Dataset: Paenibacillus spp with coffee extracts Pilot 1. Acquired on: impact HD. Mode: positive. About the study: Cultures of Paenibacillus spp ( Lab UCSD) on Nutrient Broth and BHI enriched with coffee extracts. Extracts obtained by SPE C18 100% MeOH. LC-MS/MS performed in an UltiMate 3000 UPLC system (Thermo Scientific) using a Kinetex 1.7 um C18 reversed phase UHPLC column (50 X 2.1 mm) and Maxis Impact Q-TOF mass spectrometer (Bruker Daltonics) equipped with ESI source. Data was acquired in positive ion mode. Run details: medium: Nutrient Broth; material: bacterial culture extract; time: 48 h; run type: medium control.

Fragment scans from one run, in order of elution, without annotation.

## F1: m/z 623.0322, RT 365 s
Strong [> 30 %]: 477.9854,540.0032,558.0158,623.0319
Medium [10–30 %]: 331.9433,393.9639,413.9695,415.9656,455.9830,475.9895
Weak [≤ 10 %]: 267.9281,269.9229,287.9360,289.9314,290.9174,311.9380,329.9474,351.9501,353.9491,395.9610,457.9789,541.0054

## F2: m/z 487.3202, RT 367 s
Strong [> 30 %]: 487.3208
Medium [10–30 %]: 186.9747
Weak [≤ 10 %]: 104.9643,128.9283,172.9601,176.0485,200.9326,214.9491,254.9672,268.9793

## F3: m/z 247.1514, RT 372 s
Strong [> 30 %]: 124.0610
Medium [10–30 %]: 107.0321,120.0538,148.0631
Weak [≤ 10 %]: 153.0421,154.0494,165.0904

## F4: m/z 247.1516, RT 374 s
Strong [> 30 %]: 124.0607,148.0632
Medium [10–30 %]: 154.0494,165.0937
Weak [≤ 10 %]: 70.0305,83.0288,98.0318,107.0314,120.0533,125.0649,172.0913

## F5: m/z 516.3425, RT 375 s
Strong [> 30 %]: 516.3421
Weak [≤ 10 %]: 104.9631,123.0900,157.0998,172.9599,186.9771,214.9502,228.9665,256.2495,266.8731,268.9798,283.2532,284.2479,301.1971,378.3310,444.3779,445.3803,446.3928,495.3256,513.5035

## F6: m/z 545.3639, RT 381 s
Strong [> 30 %]: 545.3635
Weak [≤ 10 %]: 104.9634,123.0921,186.9754,187.9744,195.0784,214.9495,228.9646,381.2912,472.4130

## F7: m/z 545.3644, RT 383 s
Strong [> 30 %]: 545.3635
Weak [≤ 10 %]: 104.9623,128.9285,175.0134,176.0458,184.8691,186.9734,214.9545,228.9688,254.9674,266.8821,472.4091,543.2137,543.4175

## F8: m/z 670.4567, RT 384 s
Strong [> 30 %]: 670.4554
Weak [≤ 10 %]: 158.9409,172.9602,186.9730,195.0660,214.9478,228.9663,230.9259,232.8964,242.8285,252.8626,519.2572,520.2620

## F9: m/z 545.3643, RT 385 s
Strong [> 30 %]: 545.3635
Weak [≤ 10 %]: 123.0906,172.9578,176.0443,184.8688,186.9747,214.9502,224.8643,228.9686,266.8710,301.2025,472.4085

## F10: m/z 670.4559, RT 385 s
Strong [> 30 %]: 670.4562
Medium [10–30 %]: 519.2556
Weak [≤ 10 %]: 184.8657,195.0671,214.9515,385.1717,520.2606

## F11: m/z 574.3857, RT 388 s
Strong [> 30 %]: 574.3852
Weak [≤ 10 %]: 176.0463,184.8697,186.9737,188.9476,204.9195,214.9528,215.9552,228.9667,252.8555,278.9358,519.2577,553.3721,571.3835

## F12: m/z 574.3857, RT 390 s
Strong [> 30 %]: 574.3848
Weak [≤ 10 %]: 104.9648,157.1008,172.9576,184.8673,186.9740,195.0658,200.9304,214.9496,228.9688,266.8829,346.7787,519.2567,553.3590

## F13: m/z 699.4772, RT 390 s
Strong [> 30 %]: 699.4763
Weak [≤ 10 %]: 162.0537,188.9496,214.9512,228.9688,254.9705,346.7785,364.9547

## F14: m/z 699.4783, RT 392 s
Strong [> 30 %]: 699.4769
Weak [≤ 10 %]: 104.9630,162.0551,214.9538,329.2299,467.0981,633.1565,634.1583,635.1495,655.1313,664.4306

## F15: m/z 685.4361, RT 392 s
Strong [> 30 %]: 685.4400
Weak [≤ 10 %]: 109.0744,172.9578,176.0461,184.8678,214.9496,228.9664,329.2303,497.2769,519.2606,520.2637,643.4278,683.3600

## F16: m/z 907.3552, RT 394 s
Strong [> 30 %]: 907.3558
Weak [≤ 10 %]: 515.1962

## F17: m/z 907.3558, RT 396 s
Strong [> 30 %]: 907.3549
Weak [≤ 10 %]: 515.1932

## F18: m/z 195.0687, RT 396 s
Strong [> 30 %]: 138.0418
Medium [10–30 %]: 110.0431,123.0157,195.0675
Weak [≤ 10 %]: 109.0115,139.0465

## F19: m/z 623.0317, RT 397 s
Strong [> 30 %]: 477.9848,540.0035,558.0137,620.4107,620.9109,623.0304
Medium [10–30 %]: 331.9446,351.9503,393.9626,413.9709,415.9664,455.9824,475.9901,621.4133
Weak [≤ 10 %]: 269.9243,289.9309,290.9148,291.9263,457.9782,478.9840,541.0051

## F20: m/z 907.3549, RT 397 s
Strong [> 30 %]: 907.3550
Weak [≤ 10 %]: 515.1888

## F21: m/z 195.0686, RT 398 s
Strong [> 30 %]: 138.0417
Medium [10–30 %]: 110.0433,123.0156,195.0688
Weak [≤ 10 %]: 83.0288,139.0456

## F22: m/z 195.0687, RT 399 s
Strong [> 30 %]: 110.0438,138.0416
Medium [10–30 %]: 123.0166,195.0674
Weak [≤ 10 %]: 83.0283,139.0441

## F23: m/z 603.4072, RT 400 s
Strong [> 30 %]: 603.4059
Medium [10–30 %]: 519.2589
Weak [≤ 10 %]: 157.0981,184.8690,186.9721,228.9650,346.7822,520.2601,532.3501,532.8517,576.3843,576.8794,582.3795,599.8948,600.4097,600.7252,601.4646,601.5684

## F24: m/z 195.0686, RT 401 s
Strong [> 30 %]: 110.0430,138.0419
Medium [10–30 %]: 123.0166,195.0681
Weak [≤ 10 %]: 83.0288,98.0307,109.0108,139.0464

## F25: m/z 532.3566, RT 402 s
Strong [> 30 %]: 532.3546
Medium [10–30 %]: 495.2939
Weak [≤ 10 %]: 90.9463,104.9639,123.0912,176.0458,176.9894,184.8684,185.8674,186.9742,214.9490,266.8793,361.1883,392.3429,417.2547,458.3873,459.4033,460.4096,473.3117,496.2983,529.4269

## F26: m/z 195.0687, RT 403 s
Strong [> 30 %]: 138.0417
Medium [10–30 %]: 110.0435,123.0168,195.0692
Weak [≤ 10 %]: 83.0294,139.0431

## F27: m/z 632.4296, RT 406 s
Strong [> 30 %]: 632.4287
Weak [≤ 10 %]: 104.9635,157.0983,172.9576,184.8714,186.9763,195.0665,214.9470,252.8605,254.9685,266.8800,495.2986,611.4027,611.9469,612.4117,629.4157,629.5104,630.5047

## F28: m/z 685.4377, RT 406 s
Strong [> 30 %]: 685.4385
Weak [≤ 10 %]: 172.9547,184.8672,186.9747,214.9507,421.1290,519.2563,520.2620,654.4426,683.4728

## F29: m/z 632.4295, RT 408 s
Strong [> 30 %]: 632.4282
Weak [≤ 10 %]: 184.8677,186.9769,188.9447,195.0673,200.9319,214.9535,228.9686,254.9697,266.8831,346.7823,519.2570,611.4128,611.9091,629.3967,629.7525,630.5706

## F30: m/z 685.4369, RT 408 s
Strong [> 30 %]: 685.4371
Weak [≤ 10 %]: 64.9453,176.0437,176.9910,186.9748,228.9659,421.1324,519.2562,520.2604,523.4700,683.4631

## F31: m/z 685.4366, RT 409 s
Strong [> 30 %]: 685.4368
Weak [≤ 10 %]: 104.9647,184.8707,186.9745,228.9658,242.8328,254.9684,266.8756,346.7750,421.1270,519.2592,520.2697,683.4628

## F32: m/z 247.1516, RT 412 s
Strong [> 30 %]: 124.0608,148.0639
Medium [10–30 %]: 107.0326,125.0630
Weak [≤ 10 %]: 80.9146,154.0517,165.0905

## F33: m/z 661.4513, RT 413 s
Strong [> 30 %]: 661.4498
Weak [≤ 10 %]: 157.0985,172.9610,184.8672,186.9729,214.9510,228.9660,240.9532,252.8584,254.9662,378.9672,495.2635,519.2583,551.3285,658.1010,658.3616,659.3589,659.4473,659.5128

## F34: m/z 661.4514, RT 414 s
Strong [> 30 %]: 661.4503
Weak [≤ 10 %]: 104.9609,157.0967,172.9579,176.0463,184.8706,186.9728,214.9495,228.9659,240.9532,346.7819,443.3174,495.2644,519.2534,520.2693,551.3297,552.3252,607.3887,608.3895,640.4282,658.8664,659.4178,659.5031

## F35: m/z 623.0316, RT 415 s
Strong [> 30 %]: 477.9852,540.0035,623.0321
Medium [10–30 %]: 289.9307,331.9442,393.9654,413.9699,415.9664,455.9802,475.9894,558.0125
Weak [≤ 10 %]: 172.9588,184.8670,247.9166,274.9178,287.9367,290.9134,292.9142,329.9490,333.9396,351.9494,353.9451,373.9578,494.0061,541.0065

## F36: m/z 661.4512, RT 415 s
Strong [> 30 %]: 661.4507
Weak [≤ 10 %]: 184.8682,200.9367,210.0358,214.9454,226.8625,228.9663,240.9549,252.8590,254.9686,495.2653,496.2608,519.2521,520.2514,551.3320,658.3561,658.4278,659.4381,659.5256

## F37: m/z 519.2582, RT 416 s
Strong [> 30 %]: 519.2568
Medium [10–30 %]: 184.8694
Weak [≤ 10 %]: 90.9461,104.9630,123.0904,135.0870,172.9605,176.0450,186.9746,444.3782,517.3651,517.4704

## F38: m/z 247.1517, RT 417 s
Strong [> 30 %]: 124.0606
Medium [10–30 %]: 107.0323,148.0633,165.0907
Weak [≤ 10 %]: 83.0295,125.0628,149.0639,184.8698

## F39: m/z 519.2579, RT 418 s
Strong [> 30 %]: 519.2589
Medium [10–30 %]: 184.8677
Weak [≤ 10 %]: 64.9428,104.9631,123.0891,128.9274,176.0417,176.9901,186.9745,217.0620,346.7779,444.3780,446.3950,447.3940,517.4551

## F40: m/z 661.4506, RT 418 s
Strong [> 30 %]: 661.4499
Medium [10–30 %]: 214.9516,495.2648,551.3261
Weak [≤ 10 %]: 172.9618,176.0444,184.8683,186.9766,197.0615,254.9682,519.2595,552.3331,591.4928,607.3903,658.4722,659.5298,659.5953

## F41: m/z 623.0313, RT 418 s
Strong [> 30 %]: 477.9843,540.0035,558.0145,623.0308
Medium [10–30 %]: 289.9292,331.9438,351.9501,393.9651,413.9670,415.9622,455.9835,475.9916
Weak [≤ 10 %]: 125.9667,172.9599,184.8680,204.9564,214.9514,228.9679,269.9244,290.9152,291.9288,292.9083,311.9356,329.9465,353.9440,457.9777,541.0097,559.0150

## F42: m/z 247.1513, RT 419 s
Strong [> 30 %]: 124.0608
Medium [10–30 %]: 107.0325,125.0637,148.0626,165.0917

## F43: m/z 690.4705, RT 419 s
Strong [> 30 %]: 690.4728
Medium [10–30 %]: 687.4451
Weak [≤ 10 %]: 64.9441,104.9640,128.9272,186.9794,214.9490,215.1482,226.8594,228.9663,240.9527,242.8326,244.9385,254.9706,519.2554,520.2664,686.4438,688.4481

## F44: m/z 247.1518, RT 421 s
Strong [> 30 %]: 124.0606
Medium [10–30 %]: 107.0326,148.0632
Weak [≤ 10 %]: 125.0642,165.0927

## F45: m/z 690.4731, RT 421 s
Strong [> 30 %]: 690.4735
Medium [10–30 %]: 687.4415
Weak [≤ 10 %]: 157.0977,186.9790,200.9342,228.9692,254.9674,346.7864,519.2620,686.4409,687.5563,688.4418

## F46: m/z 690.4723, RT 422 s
Strong [> 30 %]: 690.4714
Medium [10–30 %]: 687.4431
Weak [≤ 10 %]: 99.0523,157.0976,172.9582,214.9490,228.9675,240.9476,254.9668,669.4528,686.4410,687.5391,688.4435

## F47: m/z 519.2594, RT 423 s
Strong [> 30 %]: 519.2587
Medium [10–30 %]: 184.8674
Weak [≤ 10 %]: 104.9639,123.0895,158.9405,172.9570,186.9759,209.9227,214.9536,228.9666,262.8531,378.3314,446.3904,517.3736,517.4641

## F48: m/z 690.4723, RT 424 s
Strong [> 30 %]: 687.4437,690.4733
Weak [≤ 10 %]: 158.9393,172.9599,186.9761,214.9484,228.9707,240.9534,686.4427,687.5276,688.4424

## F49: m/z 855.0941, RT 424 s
Strong [> 30 %]: 855.0922
Medium [10–30 %]: 816.0685,840.0821,840.3480,840.5800,851.5911,853.4830
Weak [≤ 10 %]: 214.9498,228.9647,322.1933,377.2346,416.2603,438.2834,493.3214,564.7064,583.3836,590.3982,641.4249,670.4481,699.9861,765.8527,815.5654,817.0538,841.0655,852.0758

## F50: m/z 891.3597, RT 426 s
Strong [> 30 %]: 891.3595
Weak [≤ 10 %]: 184.8689,240.9520,415.1349,416.1319,417.1502,816.0571,854.5873,854.8461,855.0941,855.3369,888.6033

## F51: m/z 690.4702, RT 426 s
Strong [> 30 %]: 687.4403,690.4719
Medium [10–30 %]: 686.4390,688.4517
Weak [≤ 10 %]: 90.9469,104.9616,157.0976,228.9673,240.9535,268.9865,519.2626,687.5504
